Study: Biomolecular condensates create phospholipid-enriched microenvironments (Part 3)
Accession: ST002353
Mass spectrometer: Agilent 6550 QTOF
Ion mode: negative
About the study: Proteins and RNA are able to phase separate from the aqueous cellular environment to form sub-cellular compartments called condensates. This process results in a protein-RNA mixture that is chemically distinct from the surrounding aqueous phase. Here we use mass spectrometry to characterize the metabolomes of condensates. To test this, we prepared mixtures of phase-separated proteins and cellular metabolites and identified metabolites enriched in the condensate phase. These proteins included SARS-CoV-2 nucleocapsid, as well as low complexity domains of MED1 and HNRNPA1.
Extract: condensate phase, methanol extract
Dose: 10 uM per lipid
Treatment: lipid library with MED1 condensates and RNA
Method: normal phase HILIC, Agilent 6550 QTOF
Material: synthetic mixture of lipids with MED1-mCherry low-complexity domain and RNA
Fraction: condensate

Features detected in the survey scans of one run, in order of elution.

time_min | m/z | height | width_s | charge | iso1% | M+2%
8.57 | 499.018 | 6.7e3 | 6 | - | - | -
8.57 | 495.020 | 6.7e3 | 6 | - | - | -
8.57 | 583.022 | 6.4e3 | 6 | - | - | -
8.59 | 254.912 | 3.2e4 | 8 | - | - | -
8.59 | 253.000 | 2.9e4 | 70 | - | - | -
8.59 | 97.961 | 2.1e4 | 8 | - | - | -
8.59 | 247.941 | 1.6e4 | 30 | - | - | -
8.59 | 156.928 | 1.4e4 | 7 | - | - | -
8.59 | 196.901 | 1.4e4 | 5 | - | - | -
8.59 | 359.004 | 1.2e4 | 27 | - | - | -
8.59 | 409.003 | 1.1e4 | 16 | - | - | -
8.59 | 320.996 | 1.1e4 | 12 | - | - | -
8.59 | 146.989 | 9.4e3 | 13 | - | - | -
8.59 | 196.923 | 9.2e3 | 4 | - | - | -
8.59 | 473.013 | 8.6e3 | 8 | - | - | -
8.59 | 260.957 | 8.3e3 | 6 | - | - | -
8.59 | 517.028 | 7.6e3 | 5 | - | - | -
8.59 | 485.012 | 7.2e3 | 7 | - | - | -
8.59 | 416.023 | 7.1e3 | 6 | - | - | -
8.59 | 533.021 | 7.1e3 | 5 | - | - | -
8.59 | 294.009 | 7.0e3 | 5 | - | - | -
8.59 | 425.018 | 6.8e3 | 5 | - | - | -
8.59 | 308.006 | 6.8e3 | 6 | - | - | -
8.59 | 362.018 | 6.6e3 | 6 | - | - | -
8.59 | 561.016 | 6.5e3 | 4 | - | - | -
8.60 | 329.028 | 3.5e4 | 7 | - | - | -
8.60 | 266.931 | 2.4e4 | 9 | - | - | -
8.60 | 242.988 | 2.3e4 | 137 | - | - | -
8.60 | 326.994 | 1.6e4 | 9 | - | - | -
8.60 | 309.002 | 1.6e4 | 19 | - | - | -
8.60 | 182.012 | 1.5e4 | 12 | - | - | -
8.60 | 822.538 | 1.4e4 | 5 | 2 | 110 | -
8.60 | 746.427 | 1.3e4 | 5 | - | - | -
8.60 | 294.984 | 1.2e4 | 11 | - | - | -
8.60 | 304.026 | 1.0e4 | 8 | - | - | -
8.60 | 469.772 | 9.3e3 | 5 | - | - | -
8.60 | 381.012 | 8.9e3 | 7 | - | - | -
8.60 | 375.010 | 8.5e3 | 5 | - | - | -
8.60 | 437.013 | 8.4e3 | 7 | - | - | -
8.60 | 471.016 | 8.0e3 | 6 | - | - | -
